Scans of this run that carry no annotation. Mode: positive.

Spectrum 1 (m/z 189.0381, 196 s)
VS, above 70% of base peak: 151.024, 169.035
M, 10-30%: 133.014, 149.047, 167.055, 170.035
W, below 10%: 152.023, 153.016

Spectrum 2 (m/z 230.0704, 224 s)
VS, above 70% of base peak: 105.034, 149.060
S, 30-70%: 197.013, 215.023
M, 10-30%: 106.037, 179.002
W, below 10%: 77.039, 95.049, 150.065, 160.992

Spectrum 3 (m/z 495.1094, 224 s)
VS, above 70% of base peak: 267.054, 285.065
S, 30-70%: 197.012, 215.023, 303.030
M, 10-30%: 179.002, 249.046, 285.027, 305.029
W, below 10%: 160.991, 181.040, 268.058, 286.068, 304.033

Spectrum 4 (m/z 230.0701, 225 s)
VS, above 70% of base peak: 105.033, 149.059
S, 30-70%: 215.022
M, 10-30%: 179.002, 197.011
W, below 10%: 95.049, 105.011, 106.037, 150.068, 216.024

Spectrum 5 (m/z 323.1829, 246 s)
VS, above 70% of base peak: 323.184
S, 30-70%: 294.163
M, 10-30%: 182.071, 266.167, 285.009
W, below 10%: 183.081, 268.984, 295.161

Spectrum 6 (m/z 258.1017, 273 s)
VS, above 70% of base peak: 105.034
S, 30-70%: 163.075
M, 10-30%: 215.023
W, below 10%: 106.035, 160.990, 179.002, 197.013

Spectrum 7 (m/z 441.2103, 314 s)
VS, above 70% of base peak: 441.212
W, below 10%: 245.075, 355.176

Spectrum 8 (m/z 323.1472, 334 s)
VS, above 70% of base peak: 209.152
M, 10-30%: 210.152, 321.282, 323.143
W, below 10%: 98.985, 139.072, 251.124

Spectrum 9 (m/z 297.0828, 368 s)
VS, above 70% of base peak: 283.032
S, 30-70%: 225.043, 266.999
M, 10-30%: 265.021, 281.052, 284.033, 285.028
W, below 10%: 226.044, 227.023, 248.988, 268.000, 268.997, 282.052

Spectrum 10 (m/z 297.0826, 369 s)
VS, above 70% of base peak: 283.030
S, 30-70%: 225.042, 266.999
M, 10-30%: 265.020, 268.002, 268.997, 281.051, 284.031, 285.021
W, below 10%: 91.057, 207.034, 226.045, 227.024, 266.018

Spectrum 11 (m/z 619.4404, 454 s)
VS, above 70% of base peak: 540.006
S, 30-70%: 477.990, 558.017, 619.439
M, 10-30%: 331.953, 393.971, 413.977, 415.974, 455.988, 475.995
W, below 10%: 289.940, 351.960, 457.984, 541.006

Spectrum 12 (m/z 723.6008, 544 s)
VS, above 70% of base peak: 723.602

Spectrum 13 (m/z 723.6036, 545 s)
VS, above 70% of base peak: 723.601
W, below 10%: 723.507

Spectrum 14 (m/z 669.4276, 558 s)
VS, above 70% of base peak: 669.427
M, 10-30%: 667.408
W, below 10%: 622.027, 646.441

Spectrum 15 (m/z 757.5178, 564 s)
VS, above 70% of base peak: 757.520
W, below 10%: 756.458, 756.522, 757.014, 757.448

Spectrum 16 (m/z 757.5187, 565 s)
VS, above 70% of base peak: 757.518
W, below 10%: 184.074, 755.440

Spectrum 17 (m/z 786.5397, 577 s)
VS, above 70% of base peak: 786.541
W, below 10%: 184.076

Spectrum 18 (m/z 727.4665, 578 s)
VS, above 70% of base peak: 727.471
W, below 10%: 649.409, 704.476, 704.968

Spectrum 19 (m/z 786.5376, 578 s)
VS, above 70% of base peak: 786.543
W, below 10%: 184.077

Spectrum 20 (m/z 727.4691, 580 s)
VS, above 70% of base peak: 727.474
W, below 10%: 704.967

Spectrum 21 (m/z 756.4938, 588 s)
VS, above 70% of base peak: 756.491
W, below 10%: 184.072

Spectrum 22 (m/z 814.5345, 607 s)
VS, above 70% of base peak: 814.535
W, below 10%: 203.129, 591.374, 791.519, 792.038, 812.061

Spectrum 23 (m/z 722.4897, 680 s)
VS, above 70% of base peak: 551.330, 607.392, 663.452
S, 30-70%: 495.268, 552.334, 608.396, 664.457, 685.435
M, 10-30%: 496.273, 686.439
W, below 10%: 439.204, 440.210, 609.396, 665.466

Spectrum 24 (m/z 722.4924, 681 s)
VS, above 70% of base peak: 495.267, 551.328, 607.390
S, 30-70%: 608.394, 663.453, 685.437
M, 10-30%: 496.272, 552.338, 664.457
W, below 10%: 439.202, 553.339, 609.401, 665.456, 686.449

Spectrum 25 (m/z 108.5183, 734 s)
VS, above 70% of base peak: 97.009
S, 30-70%: 57.938
M, 10-30%: 88.004, 101.953, 102.957, 106.015

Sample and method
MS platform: maXis
Run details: method: C18 LC-MS/MS positive mode, maXis; run type: blank
Title: Leptospira-media-test
Tags: Leptospira media
